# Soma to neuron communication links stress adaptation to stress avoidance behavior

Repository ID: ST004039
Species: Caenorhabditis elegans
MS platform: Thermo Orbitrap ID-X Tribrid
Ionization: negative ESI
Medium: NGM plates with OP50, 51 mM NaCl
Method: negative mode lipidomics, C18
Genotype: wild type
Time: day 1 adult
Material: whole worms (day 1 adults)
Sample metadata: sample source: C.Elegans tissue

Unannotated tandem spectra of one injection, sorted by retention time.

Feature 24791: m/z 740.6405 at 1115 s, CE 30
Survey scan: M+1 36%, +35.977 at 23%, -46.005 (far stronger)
246.939 | 89 / 301.216 | 100 / 331.884 | 77 / 396.382 | 86 / 438.399 | 81

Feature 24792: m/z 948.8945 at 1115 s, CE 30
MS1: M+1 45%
118.112 | 6 / 118.918 | 4 / 168.043 | 22 / 283.264 | 5 / 400.287 | 5 / 664.479 | 7 / 664.623 | 100 / 665.631 | 19 / 875.720 | 49

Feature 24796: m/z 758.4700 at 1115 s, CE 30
121.029 | 53 / 122.033 | 24 / 152.996 | 21 / 219.032 | 9 / 277.217 | 14 / 283.266 | 28 / 284.268 | 24 / 285.270 | 12 / 303.233 | 57 / 305.249 | 17 / 514.948 | 10 / 697.654 | 100 / 698.656 | 42

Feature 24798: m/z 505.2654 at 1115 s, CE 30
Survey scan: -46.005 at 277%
56.211 | 92 / 88.462 | 94 / 88.743 | 100 / 113.830 | 92 / 146.871 | 81 / 158.546 | 80 / 211.316 | 91 / 257.792 | 89 / 341.087 | 87

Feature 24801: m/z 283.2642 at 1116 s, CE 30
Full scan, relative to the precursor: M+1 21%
201.026 | 1 / 283.264 | 100

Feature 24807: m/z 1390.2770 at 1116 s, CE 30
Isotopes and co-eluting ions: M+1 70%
647.456 | 47 / 664.623 | 100 / 665.634 | 89 / 1287.276 | 54

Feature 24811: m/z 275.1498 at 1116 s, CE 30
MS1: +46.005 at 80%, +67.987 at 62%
59.014 | 96 / 73.029 | 84 / 116.038 | 60 / 164.877 | 74 / 186.940 | 59 / 275.153 | 100

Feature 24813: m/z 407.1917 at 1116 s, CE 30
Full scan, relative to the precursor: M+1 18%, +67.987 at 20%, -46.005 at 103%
61.988 | 100

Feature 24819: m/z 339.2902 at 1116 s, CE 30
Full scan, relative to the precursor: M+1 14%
84.780 | 9 / 339.289 | 100

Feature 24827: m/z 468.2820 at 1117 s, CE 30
61.904 | 32 / 61.988 | 100 / 195.136 | 32 / 225.772 | 29 / 282.083 | 35 / 290.135 | 38

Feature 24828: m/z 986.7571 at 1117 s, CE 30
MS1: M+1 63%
160.815 | 8 / 227.109 | 7 / 257.228 | 16 / 301.218 | 100 / 403.259 | 8 / 528.088 | 8 / 702.547 | 12 / 986.765 | 54

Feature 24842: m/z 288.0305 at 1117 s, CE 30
59.014 | 100 / 60.017 | 1 / 183.982 | 1 / 185.963 | 5 / 203.973 | 11 / 227.973 | 16 / 228.980 | 4
